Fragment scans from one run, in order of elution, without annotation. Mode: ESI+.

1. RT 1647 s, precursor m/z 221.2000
96.0373 = 68; 100.1352 = 69; 109.0521 = 52
111.1059 = 18; 113.1022 = 63; 118.1498 = 13
121.0981 = 113; 122.0965 = 70; 124.0980 = 22
125.1026 = 13; 133.1522 = 55; 136.1006 = 110
136.9743 = 123; 148.9619 = 20; 150.1979 = 127
151.1159 = 16; 152.1773 = 35; 158.0949 = 12
159.0523 = 120; 161.0267 = 185; 162.0332 = 166
163.0716 = 186; 165.1328 = 191; 175.1755 = 190
177.1198 = 121; 178.8532 = 164; 193.0914 = 200
203.1118 = 1000; 204.1428 = 288

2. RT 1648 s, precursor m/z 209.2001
59.0842 = 13; 94.0279 = 16; 97.0737 = 17
100.0892 = 279; 109.0998 = 31; 110.1029 = 39
113.0129 = 50; 121.0872 = 26; 123.0208 = 96
124.0690 = 205; 125.1309 = 57; 126.0910 = 19
135.0487 = 80; 137.1053 = 12; 138.0758 = 51
139.0336 = 319; 148.9948 = 802; 151.0629 = 53
152.1490 = 411; 153.0557 = 187; 162.9817 = 116
165.0526 = 14; 166.1027 = 153; 167.0180 = 531
167.9333 = 23; 173.0826 = 38; 176.9889 = 13
181.1224 = 40; 182.1415 = 703; 182.9991 = 14
191.0645 = 1000; 192.1324 = 267

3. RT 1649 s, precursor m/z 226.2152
58.0636 = 23; 86.0949 = 546; 100.0752 = 501
109.1289 = 11; 114.0720 = 13; 122.0489 = 31
123.0719 = 98; 124.0810 = 16; 126.0730 = 11
127.0120 = 22; 128.1219 = 17; 136.0245 = 21
140.1232 = 33; 141.0648 = 332; 142.1082 = 36
150.1555 = 191; 152.0801 = 13; 154.1500 = 36
155.1344 = 46; 156.0643 = 20; 165.1368 = 39
166.0765 = 1000; 167.1132 = 876; 168.0322 = 71
169.1423 = 70; 180.1541 = 18; 184.1806 = 45
184.9939 = 12; 191.2469 = 12; 193.1604 = 16
194.2060 = 20; 198.0588 = 10; 208.1315 = 269
209.1674 = 109

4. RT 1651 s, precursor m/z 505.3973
189.0585 = 47; 253.0461 = 143; 267.0536 = 77
269.1213 = 67; 270.9674 = 43; 281.1888 = 48
311.2448 = 52; 343.1969 = 39; 345.0714 = 40
365.2733 = 43; 399.3698 = 66; 405.1046 = 65
411.1360 = 47; 417.2562 = 75; 420.1629 = 54
421.1209 = 102; 428.4986 = 41; 429.3192 = 38
431.1982 = 95; 443.3436 = 85; 445.2870 = 158
447.2209 = 248; 448.1255 = 40; 459.4400 = 74
460.9944 = 72; 462.4093 = 104; 463.3853 = 40
469.4325 = 44; 471.2166 = 40; 473.4050 = 44
476.5010 = 50; 487.3495 = 817; 488.1909 = 365
496.0732 = 43; 497.0971 = 871; 505.3939 = 1000

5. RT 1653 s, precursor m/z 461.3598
83.0559 = 66; 85.0744 = 318; 97.0610 = 25
99.0755 = 419; 113.0833 = 61; 141.0501 = 762
148.9317 = 112; 155.0901 = 566; 166.9342 = 18
255.1764 = 16; 287.2340 = 19; 289.0259 = 1000
300.1632 = 11; 301.0643 = 21; 301.9449 = 29
303.0980 = 685; 307.1408 = 390; 321.1577 = 294
375.7941 = 21; 387.1563 = 11; 401.1662 = 62
403.2842 = 26; 404.3270 = 11; 405.1946 = 13
415.4507 = 10; 443.2528 = 86; 444.2841 = 18
452.8289 = 35; 461.3660 = 138

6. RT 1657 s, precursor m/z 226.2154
86.0936 = 533; 100.0746 = 470; 114.1400 = 11
123.1313 = 94; 125.1014 = 16; 126.1244 = 13
127.1054 = 24; 136.0121 = 23; 139.9984 = 13
141.0856 = 316; 150.1724 = 106; 152.0305 = 17
155.1336 = 39; 165.0266 = 43; 166.0723 = 1000
167.1147 = 885; 168.1625 = 74; 170.1595 = 11
180.2022 = 15; 184.1846 = 68; 192.1184 = 11
208.1076 = 255

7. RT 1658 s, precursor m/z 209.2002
58.9592 = 27; 86.0693 = 19; 100.1387 = 190
107.9909 = 18; 109.0628 = 14; 110.1459 = 39
111.0229 = 28; 112.1414 = 30; 113.0223 = 17
123.0310 = 31; 124.0412 = 221; 125.0816 = 35
126.1635 = 12; 133.1223 = 26; 134.9920 = 31
137.0753 = 28; 138.1788 = 32; 139.0617 = 307
148.9593 = 659; 150.1989 = 12; 151.1147 = 63
152.0262 = 355; 153.0041 = 205; 162.9406 = 87
166.1394 = 149; 167.0542 = 376; 173.1060 = 17
181.1174 = 35; 182.1342 = 857; 191.0274 = 1000
192.1533 = 183; 206.2073 = 10

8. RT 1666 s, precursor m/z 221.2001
81.0630 = 62; 94.1056 = 63; 106.8621 = 22
109.1000 = 33; 113.0736 = 116; 118.0839 = 58
118.9926 = 28; 121.0369 = 98; 123.0545 = 17
124.0886 = 13; 131.0127 = 24; 132.9351 = 52
135.1559 = 38; 136.0995 = 184; 137.0273 = 82
140.9992 = 12; 149.0809 = 76; 150.1670 = 438
151.1578 = 74; 152.1838 = 44; 155.1232 = 47
160.0482 = 86; 161.0966 = 283; 162.0287 = 487
163.0525 = 333; 164.0926 = 222; 165.1488 = 155
177.0623 = 326; 179.1402 = 396; 180.1666 = 41
185.0286 = 88; 189.0876 = 29; 193.0604 = 81
203.0665 = 1000; 203.9979 = 191; 211.0085 = 18

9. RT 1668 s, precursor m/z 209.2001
69.0259 = 12; 83.0974 = 25; 100.1397 = 253
108.0803 = 12; 111.1158 = 36; 113.1165 = 34
121.1061 = 51; 123.0937 = 60; 124.1022 = 152
125.1317 = 17; 126.1214 = 54; 127.1329 = 52
132.9565 = 20; 135.0666 = 37; 139.1346 = 377
139.9036 = 11; 148.9605 = 738; 150.1545 = 44
151.1365 = 76; 152.2010 = 257; 153.1527 = 287
163.1765 = 80; 167.0592 = 561; 173.1307 = 63
177.2029 = 27; 181.1739 = 48; 182.1991 = 758
183.0202 = 16; 191.1037 = 1000; 192.2170 = 187
192.9688 = 11; 206.2538 = 24

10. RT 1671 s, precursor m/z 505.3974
238.1947 = 40; 253.0586 = 104; 268.2157 = 48
283.1987 = 45; 299.1512 = 40; 316.0824 = 52
333.1444 = 40; 357.2328 = 49; 370.8005 = 39
372.8828 = 38; 375.1056 = 53; 390.0710 = 40
392.8024 = 58; 407.3503 = 70; 417.3090 = 91
418.3624 = 39; 420.0862 = 124; 421.1816 = 73
429.3000 = 55; 431.4351 = 69; 443.2991 = 56
445.2517 = 133; 446.2134 = 54; 447.2199 = 279
449.4379 = 41; 453.3088 = 56; 459.4714 = 45
461.2835 = 90; 463.2381 = 88; 469.4585 = 90
470.2786 = 75; 473.2869 = 46; 487.3296 = 615
488.4358 = 351; 496.2059 = 66; 497.0354 = 1000

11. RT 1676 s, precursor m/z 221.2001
59.0767 = 14; 82.0910 = 51; 109.0502 = 15
111.0923 = 44; 117.0911 = 22; 119.0634 = 20
121.9735 = 48; 123.0881 = 55; 124.9921 = 19
133.0898 = 134; 136.1498 = 129; 137.1449 = 66
141.1531 = 18; 147.1567 = 32; 148.9477 = 13
150.1767 = 41; 151.1102 = 48; 152.1603 = 18
153.1533 = 63; 161.0736 = 369; 162.0204 = 287
163.1139 = 205; 164.1935 = 50; 165.2002 = 153
175.0172 = 134; 177.2094 = 104; 179.0502 = 410
179.9984 = 20; 185.1750 = 37; 189.0319 = 187
193.1787 = 145; 203.1496 = 1000; 205.2337 = 47

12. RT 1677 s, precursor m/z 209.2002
85.0154 = 18; 95.1115 = 12; 99.0067 = 11
100.1123 = 262; 103.0077 = 11; 108.1196 = 12
110.1094 = 43; 113.0057 = 29; 121.0340 = 21
123.1012 = 28; 123.9962 = 178; 125.1505 = 15
126.1017 = 17; 126.9619 = 20; 135.0601 = 46
138.1089 = 26; 139.0767 = 309; 148.9557 = 860
150.0910 = 36; 151.0371 = 74; 152.1660 = 341
153.1881 = 195; 163.1357 = 110; 166.0946 = 108
167.0195 = 432; 173.0934 = 50; 177.0257 = 25
181.1440 = 54; 182.1136 = 889; 191.0416 = 1000
192.0916 = 177

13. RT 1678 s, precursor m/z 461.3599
85.0742 = 344; 97.0413 = 24; 99.0498 = 493
113.1292 = 92; 140.0385 = 11; 141.0748 = 982
149.0488 = 117; 155.0348 = 646; 167.0514 = 39
255.2040 = 20; 274.9221 = 10; 286.9251 = 17
287.8320 = 37; 289.1044 = 1000; 289.8528 = 13
301.7043 = 43; 303.1004 = 921; 303.8424 = 24
307.1716 = 484; 320.2332 = 23; 321.2228 = 324
331.2246 = 15; 347.4046 = 10; 371.2342 = 11
376.1745 = 41; 399.4500 = 15; 401.2765 = 40
403.3131 = 48; 404.3913 = 11; 442.4319 = 16
443.3423 = 128; 444.3802 = 42; 452.9257 = 35

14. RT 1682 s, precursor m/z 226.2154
86.0960 = 557; 99.1019 = 20; 100.0878 = 437
109.0337 = 14; 122.0915 = 25; 123.0428 = 83
123.9884 = 12; 125.0410 = 25; 126.1347 = 16
127.0218 = 34; 136.0593 = 40; 138.0566 = 13
141.0634 = 293; 142.0161 = 12; 143.1157 = 11
150.1202 = 165; 155.1441 = 35; 165.0606 = 63
166.0755 = 936; 167.1067 = 1000; 168.0568 = 75
169.1331 = 53; 180.1919 = 30; 192.1418 = 26
194.1552 = 16; 208.1591 = 218; 209.2687 = 113

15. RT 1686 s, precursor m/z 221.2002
96.0620 = 36; 98.9915 = 16; 101.0848 = 23
111.0883 = 54; 113.0146 = 19; 114.9878 = 17
121.0714 = 55; 122.0811 = 31; 123.0572 = 117
124.9800 = 27; 131.0109 = 22; 133.1646 = 79
135.0634 = 30; 136.0644 = 177; 141.1021 = 15
142.9930 = 35; 150.1159 = 88; 151.1912 = 79
152.1376 = 92; 160.9574 = 420; 162.0892 = 204
162.9993 = 137; 164.1891 = 283; 165.1048 = 132
175.0391 = 298; 177.2148 = 92; 183.1608 = 29
185.0142 = 53; 186.1117 = 16; 187.0932 = 15
193.1883 = 104; 200.8710 = 13; 203.1378 = 1000
204.0847 = 144; 205.2484 = 16; 206.2440 = 29

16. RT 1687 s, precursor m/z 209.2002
100.0856 = 210; 109.1212 = 35; 110.1099 = 120
111.1324 = 18; 123.0666 = 66; 124.1153 = 100
126.0732 = 20; 132.9690 = 21; 139.0441 = 252
148.9429 = 790; 150.0855 = 11; 151.0907 = 44
152.1416 = 323; 163.0941 = 39; 165.0449 = 25
167.0702 = 315; 173.1582 = 12; 177.0875 = 47
182.1994 = 821; 191.0859 = 1000; 192.1517 = 325
192.8400 = 11

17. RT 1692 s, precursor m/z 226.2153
83.1036 = 10; 86.1045 = 557; 98.1215 = 11
100.0535 = 470; 114.1550 = 18; 115.1506 = 14
122.1383 = 22; 123.1295 = 136; 124.0629 = 12
126.1666 = 26; 136.1736 = 22; 137.1231 = 14
138.1449 = 23; 140.1296 = 40; 141.0772 = 380
150.1172 = 180; 152.0854 = 15; 154.1478 = 12
165.0608 = 91; 166.0924 = 980; 167.1468 = 1000
169.1232 = 47; 180.1248 = 29; 184.1633 = 110
191.2029 = 10; 192.2441 = 15; 193.8151 = 26
208.1721 = 300; 209.2345 = 110

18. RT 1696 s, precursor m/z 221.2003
78.9517 = 17; 98.0426 = 30; 109.0947 = 78
111.1387 = 27; 122.0233 = 87; 124.0686 = 10
127.0682 = 19; 133.0442 = 19; 136.1422 = 260
137.1635 = 42; 139.0228 = 13; 146.0232 = 52
147.1219 = 34; 150.0834 = 180; 150.9634 = 22
152.0284 = 25; 153.1149 = 53; 157.1117 = 91
161.2084 = 216; 162.0066 = 172; 162.8234 = 129
164.1656 = 135; 165.0332 = 100; 166.8521 = 27
171.1081 = 26; 175.1069 = 345; 177.1164 = 16
178.1706 = 119; 179.0479 = 288; 179.9785 = 50
185.1796 = 30; 189.0530 = 118; 192.9406 = 98
203.0069 = 1000; 204.0840 = 254; 206.0240 = 91

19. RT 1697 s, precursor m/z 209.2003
83.0790 = 20; 99.0670 = 22; 100.1388 = 214
109.0352 = 26; 113.1159 = 47; 119.1302 = 19
124.0676 = 159; 125.0818 = 58; 126.0879 = 33
133.0288 = 15; 135.0334 = 31; 137.1314 = 43
139.1639 = 236; 143.1800 = 15; 144.9323 = 26
147.1361 = 26; 149.0143 = 743; 149.9937 = 26
151.1381 = 96; 152.1066 = 474; 153.1372 = 255
163.1927 = 72; 165.1314 = 26; 167.0272 = 380
173.0639 = 60; 179.1681 = 15; 181.1625 = 80
182.1882 = 823; 191.1647 = 1000; 192.1251 = 212

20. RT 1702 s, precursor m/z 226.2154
86.1049 = 574; 100.0669 = 434; 114.0890 = 19
122.0614 = 24; 123.0539 = 104; 127.1710 = 18
129.1432 = 17; 135.9294 = 26; 141.0967 = 315
150.1029 = 189; 151.9698 = 14; 154.1415 = 21
166.0663 = 1000; 167.1342 = 792; 169.1635 = 66
184.2094 = 73; 184.9729 = 12; 192.1593 = 14
208.1014 = 254; 209.1987 = 119

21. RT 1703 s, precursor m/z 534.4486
172.9615 = 64; 185.9223 = 218; 247.0481 = 92
276.1925 = 119; 280.9450 = 114; 296.2089 = 98
313.1253 = 107; 322.1246 = 64; 331.2161 = 149
371.1295 = 88; 380.4225 = 81; 385.2396 = 310
404.3097 = 99; 411.2260 = 64; 434.2238 = 64
439.1402 = 88; 440.1373 = 72; 448.2773 = 76
449.1663 = 376; 458.3065 = 77; 460.3742 = 100
461.2420 = 133; 473.4135 = 105; 474.3946 = 303
475.3247 = 330; 476.2606 = 273; 477.2230 = 155
479.1936 = 80; 488.4745 = 87; 489.4120 = 89
491.4174 = 171; 499.1751 = 323; 516.3948 = 1000
517.3314 = 813; 525.3341 = 354; 526.2276 = 110

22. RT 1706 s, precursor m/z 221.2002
93.0318 = 43; 95.0533 = 102; 104.9726 = 31
108.9592 = 16; 111.1169 = 20; 121.1056 = 46
122.1413 = 25; 122.9977 = 199; 125.0856 = 85
127.1687 = 31; 136.1055 = 172; 139.0686 = 13
140.1791 = 78; 147.0600 = 59; 149.0319 = 26
150.1591 = 103; 151.1053 = 88; 152.0267 = 45
161.2010 = 122; 162.0322 = 440; 164.1701 = 151
165.1346 = 72; 167.0641 = 28; 173.1283 = 15
175.1613 = 257; 177.1690 = 66; 178.1916 = 40
179.0631 = 23; 180.1181 = 58; 189.0046 = 49
193.1820 = 196; 197.0146 = 28; 197.9090 = 21
203.1826 = 1000; 204.1096 = 275; 206.0873 = 61

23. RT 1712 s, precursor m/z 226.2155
83.0685 = 13; 86.0750 = 500; 99.0091 = 25
100.0658 = 524; 122.0377 = 24; 123.0860 = 82
126.1561 = 19; 127.1143 = 24; 128.0190 = 13
136.1643 = 26; 138.1012 = 11; 141.1009 = 405
142.0346 = 16; 143.0606 = 24; 150.1039 = 206
154.0437 = 39; 155.1228 = 56; 165.1295 = 49
166.0229 = 960; 167.0945 = 1000; 168.1317 = 61
169.1530 = 47; 183.2024 = 14; 184.1360 = 39
190.1331 = 18; 192.0963 = 22; 198.1542 = 12
208.0626 = 269; 209.1717 = 121

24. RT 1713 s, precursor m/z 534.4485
186.0620 = 123; 267.2635 = 122; 268.2709 = 62
283.0473 = 77; 329.1520 = 77; 343.3307 = 69
347.3468 = 108; 349.0277 = 78; 385.2150 = 205
395.1972 = 70; 402.1562 = 87; 404.2242 = 62
429.1227 = 64; 433.4994 = 73; 444.0918 = 88
445.1207 = 61; 446.3143 = 63; 447.1965 = 63
449.0765 = 276; 453.1398 = 187; 457.2171 = 63
473.4191 = 141; 474.2646 = 160; 475.2398 = 216
476.1085 = 123; 477.2032 = 167; 490.2109 = 118
498.5476 = 70; 499.2578 = 136; 516.3428 = 1000
517.3264 = 909; 518.4373 = 74; 522.9195 = 71
525.4378 = 173; 526.1781 = 103; 528.5009 = 139

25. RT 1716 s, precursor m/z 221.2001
95.1143 = 33; 97.0523 = 10; 99.1240 = 23
109.1246 = 62; 113.1243 = 93; 119.0422 = 14
121.0201 = 29; 122.1355 = 81; 125.0484 = 40
133.0756 = 151; 133.9030 = 27; 136.0988 = 298
137.0729 = 43; 151.1507 = 147; 152.1064 = 12
155.1811 = 24; 157.0347 = 25; 159.1452 = 15
161.0192 = 222; 162.0421 = 180; 164.1993 = 100
165.1170 = 138; 175.1659 = 364; 177.1873 = 199
179.1503 = 236; 180.2188 = 65; 185.0734 = 23
199.1416 = 50; 203.0765 = 1000; 204.1608 = 99
219.1770 = 19

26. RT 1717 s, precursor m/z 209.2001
83.0873 = 14; 85.0720 = 18; 95.1166 = 11
100.0967 = 193; 109.0836 = 23; 110.1227 = 46
121.0495 = 36; 122.1522 = 24; 123.0621 = 19
124.0241 = 118; 131.1245 = 28; 135.0117 = 47
137.1512 = 18; 138.1161 = 59; 139.1060 = 231
148.9752 = 819; 150.1410 = 139; 151.1797 = 28
152.1511 = 327; 153.0802 = 162; 163.0516 = 155
165.1998 = 15; 166.2082 = 231; 167.0987 = 453
167.9420 = 23; 173.2125 = 49; 175.2065 = 11
177.1736 = 14; 181.2146 = 51; 182.1802 = 1000
182.9585 = 24; 189.1518 = 22; 190.9868 = 939
192.0594 = 284; 206.2330 = 17

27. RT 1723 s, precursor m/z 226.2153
86.1040 = 560; 99.1351 = 29; 100.0631 = 490
114.1172 = 22; 122.1309 = 29; 123.1189 = 99
124.0197 = 12; 125.9402 = 33; 127.1666 = 19
128.1252 = 17; 136.1430 = 26; 138.1404 = 13
139.9876 = 20; 141.1136 = 328; 143.0685 = 14
150.1569 = 163; 154.1627 = 17; 155.0866 = 58
165.0681 = 28; 166.0791 = 825; 167.1350 = 1000
169.1559 = 61; 180.0719 = 40; 184.1241 = 45
194.2105 = 15; 198.1821 = 20; 208.1861 = 234
209.1655 = 109; 210.0583 = 14

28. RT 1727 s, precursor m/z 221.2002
93.9496 = 14; 94.9923 = 46; 104.1106 = 11
107.1281 = 23; 109.0613 = 57; 111.0764 = 104
118.0840 = 14; 123.0749 = 81; 133.1256 = 136
147.0405 = 28; 150.0672 = 158; 151.1661 = 56
161.0590 = 323; 162.0442 = 134; 163.0431 = 183
165.1187 = 185; 175.0485 = 309; 177.0738 = 284
180.0729 = 88; 185.1021 = 50; 191.1000 = 36
193.0833 = 183; 203.1075 = 1000; 204.0572 = 302

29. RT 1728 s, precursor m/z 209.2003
94.0536 = 11; 95.1052 = 23; 100.1056 = 159
110.0581 = 30; 111.1086 = 13; 115.9563 = 11
122.0618 = 24; 124.1143 = 134; 126.9621 = 13
133.0157 = 12; 137.0326 = 29; 139.1172 = 249
145.0248 = 16; 147.0634 = 11; 148.9685 = 670
149.8532 = 33; 151.0091 = 66; 152.1650 = 353
153.0609 = 257; 163.0880 = 88; 165.2018 = 38
166.0921 = 87; 166.9862 = 494; 168.0200 = 18
173.1941 = 24; 177.1585 = 20; 181.0118 = 114
182.1620 = 893; 191.1262 = 1000; 192.1192 = 315
206.2249 = 42

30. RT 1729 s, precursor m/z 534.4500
123.0392 = 76; 186.0691 = 172; 253.1398 = 56
309.3785 = 66; 321.1776 = 72; 347.2179 = 50
348.1929 = 80; 353.1975 = 81; 358.3835 = 77
371.2218 = 97; 385.1860 = 254; 387.3701 = 51
403.2976 = 74; 417.0297 = 55; 427.2756 = 61
445.2854 = 84; 447.4115 = 60; 448.0849 = 50
449.1212 = 260; 452.0297 = 77; 453.1902 = 148
459.3289 = 67; 461.3366 = 94; 471.3785 = 92
474.2376 = 236; 475.2837 = 240; 476.3407 = 185
477.2147 = 285; 488.5042 = 50; 490.4199 = 77
491.1495 = 103; 498.7075 = 86; 504.3351 = 103
516.4312 = 1000; 517.4202 = 933; 525.5331 = 532

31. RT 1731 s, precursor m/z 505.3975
137.1202 = 42; 253.1420 = 78; 256.0335 = 45
303.2383 = 41; 311.2707 = 53; 317.3474 = 43
329.1740 = 107; 331.2865 = 38; 335.1804 = 47
351.2700 = 41; 362.1735 = 68; 365.0179 = 41
387.2396 = 56; 392.6749 = 53; 413.2092 = 39
417.2856 = 68; 418.1425 = 48; 420.2450 = 65
421.1145 = 69; 431.3549 = 70; 433.3072 = 68
445.2608 = 192; 446.2978 = 64; 447.2562 = 270
447.9372 = 80; 460.3936 = 69; 461.1293 = 54
463.2144 = 75; 469.4737 = 50; 470.3596 = 50
476.8072 = 37; 487.2395 = 532; 488.3515 = 409
496.8534 = 653; 497.4742 = 167; 505.3911 = 1000

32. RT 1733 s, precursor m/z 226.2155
86.1220 = 479; 100.1314 = 406; 113.0446 = 10
122.0885 = 31; 123.0667 = 156; 127.0710 = 22
129.0194 = 10; 136.1673 = 14; 141.0960 = 396
150.1974 = 241; 155.1500 = 41; 165.0971 = 25
166.0590 = 979; 167.1059 = 1000; 168.0961 = 75
180.1488 = 23; 183.1678 = 14; 184.1945 = 65
184.9860 = 18; 194.1801 = 17; 198.1183 = 12
208.1340 = 277; 209.1755 = 128

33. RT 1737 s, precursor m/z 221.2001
79.0310 = 30; 98.1020 = 28; 109.1004 = 128
110.9400 = 66; 118.0538 = 62; 119.0362 = 47
119.9803 = 119; 121.0482 = 40; 122.0944 = 187
123.1511 = 148; 124.0312 = 23; 133.1131 = 34
135.0248 = 76; 139.1029 = 18; 141.1069 = 41
146.1764 = 27; 147.1137 = 41; 150.1850 = 378
151.0077 = 185; 160.8901 = 589; 161.9990 = 281
165.1051 = 248; 175.1542 = 571; 175.8546 = 14
177.0604 = 32; 178.1797 = 30; 179.1244 = 436
179.9441 = 163; 185.1092 = 53; 187.0857 = 24
189.0230 = 201; 191.1725 = 122; 193.0606 = 458
203.1544 = 1000; 204.1432 = 176

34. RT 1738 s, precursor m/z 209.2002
69.0744 = 17; 86.1000 = 15; 87.1058 = 20
109.0384 = 25; 110.0753 = 62; 110.9967 = 31
113.0795 = 49; 121.1182 = 21; 124.0658 = 157
125.1020 = 16; 126.0482 = 31; 133.1327 = 39
135.1345 = 58; 137.0352 = 24; 138.0678 = 44
139.0800 = 339; 149.0592 = 761; 150.1827 = 41
151.0897 = 21; 152.1613 = 361; 153.1929 = 226
163.1260 = 47; 165.0182 = 22; 166.1172 = 174
166.9997 = 369; 168.0102 = 12; 169.0885 = 12
173.1122 = 51; 179.1909 = 12; 181.1817 = 101
182.1751 = 1000; 191.0992 = 964; 192.1550 = 342
192.9933 = 14

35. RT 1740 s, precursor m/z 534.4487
185.8913 = 104; 225.0111 = 52; 253.3130 = 55
281.1496 = 77; 294.2101 = 56; 296.0017 = 66
330.7990 = 62; 333.1292 = 64; 334.1310 = 61
337.0775 = 69; 348.2162 = 56; 369.1459 = 62
385.1488 = 198; 395.2602 = 59; 400.1245 = 63
420.9083 = 87; 428.2406 = 52; 446.3148 = 73
447.3465 = 98; 449.1888 = 374; 450.0414 = 121
453.2049 = 218; 461.4134 = 88; 467.3523 = 73
474.2368 = 242; 475.2079 = 139; 476.1128 = 230
477.2650 = 99; 478.3712 = 55; 493.2339 = 61
499.1896 = 282; 515.5005 = 84; 516.4255 = 725
517.2843 = 654; 525.5519 = 259; 534.4446 = 1000

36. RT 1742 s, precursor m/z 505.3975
269.0121 = 50; 271.1267 = 54; 320.7146 = 43
322.6626 = 75; 330.1938 = 43; 345.2236 = 46
355.3289 = 47; 371.2849 = 48; 373.1668 = 112
375.2621 = 76; 392.7907 = 54; 399.2465 = 107
401.1631 = 61; 409.3289 = 50; 411.1358 = 80
413.6614 = 46; 417.3033 = 67; 420.1443 = 87
421.0911 = 152; 422.0772 = 87; 423.0626 = 51
429.4434 = 50; 439.4446 = 45; 443.2704 = 79
445.3914 = 197; 446.2566 = 145; 447.1891 = 326
460.5265 = 67; 461.3651 = 75; 463.2547 = 49
468.0830 = 43; 469.5455 = 58; 471.2557 = 64
487.4665 = 690; 488.4480 = 327; 497.0462 = 1000

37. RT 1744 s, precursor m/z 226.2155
86.0680 = 498; 100.0959 = 431; 122.0608 = 51
123.0494 = 97; 127.0796 = 13; 128.0652 = 22
136.0905 = 16; 141.1074 = 296; 141.9960 = 12
150.0717 = 252; 151.0814 = 20; 152.1557 = 29
154.1421 = 21; 155.0918 = 37; 156.1809 = 11
162.0548 = 16; 166.0954 = 1000; 167.1382 = 958
168.1002 = 87; 169.1617 = 35; 180.1339 = 21
184.1342 = 50; 192.2141 = 16; 193.2140 = 17
194.1675 = 13; 198.1568 = 13; 208.2630 = 177

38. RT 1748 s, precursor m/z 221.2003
81.0106 = 43; 109.0188 = 63; 113.0385 = 69
118.0504 = 48; 122.1448 = 57; 122.9992 = 52
124.1320 = 38; 125.0293 = 16; 127.0208 = 60
133.0414 = 156; 136.0781 = 193; 137.0314 = 130
142.9343 = 70; 150.1183 = 188; 151.0602 = 14
157.0285 = 36; 158.0745 = 63; 158.9526 = 23
161.0287 = 583; 161.9819 = 314; 162.9603 = 284
164.1143 = 459; 175.2263 = 157; 176.1902 = 25
177.0244 = 240; 178.1845 = 34; 179.1212 = 223
179.8535 = 146; 185.2224 = 143; 192.0577 = 90
193.1205 = 84; 196.9802 = 67; 203.0227 = 1000
204.1725 = 528; 205.2626 = 40; 206.2011 = 22

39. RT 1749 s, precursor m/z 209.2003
83.0505 = 77; 85.0388 = 28; 95.0198 = 10
107.0171 = 38; 110.1239 = 99; 113.1397 = 21
121.1256 = 28; 122.0875 = 12; 123.0781 = 28
124.0135 = 137; 125.1685 = 20; 126.1213 = 62
127.0685 = 17; 137.1562 = 35; 139.1117 = 385
148.9728 = 669; 151.1382 = 78; 152.1259 = 350
153.1614 = 203; 153.9991 = 24; 161.1931 = 19
163.0159 = 41; 165.1319 = 26; 167.1159 = 384
168.1360 = 70; 181.1479 = 78; 182.2228 = 1000
183.1393 = 32; 191.0282 = 991; 192.1255 = 269

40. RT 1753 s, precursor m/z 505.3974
184.9074 = 43; 253.0398 = 37; 295.1747 = 35
307.1504 = 35; 327.1530 = 38; 333.1815 = 40
355.2234 = 50; 357.1454 = 41; 371.1902 = 38
387.1648 = 39; 400.2760 = 37; 403.3868 = 36
417.1812 = 105; 420.0580 = 79; 421.0091 = 60
423.0792 = 57; 429.1206 = 67; 430.0477 = 51
434.4005 = 62; 443.1542 = 58; 445.2062 = 222
446.3312 = 74; 447.2264 = 293; 448.2537 = 53
449.2592 = 40; 460.3841 = 44; 461.3712 = 66
463.2626 = 43; 464.1810 = 78; 469.2869 = 144
470.3014 = 49; 476.2151 = 37; 487.3372 = 419
488.2595 = 334; 497.0933 = 830; 505.3913 = 1000

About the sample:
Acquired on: LTQ Velos ETD
Sample: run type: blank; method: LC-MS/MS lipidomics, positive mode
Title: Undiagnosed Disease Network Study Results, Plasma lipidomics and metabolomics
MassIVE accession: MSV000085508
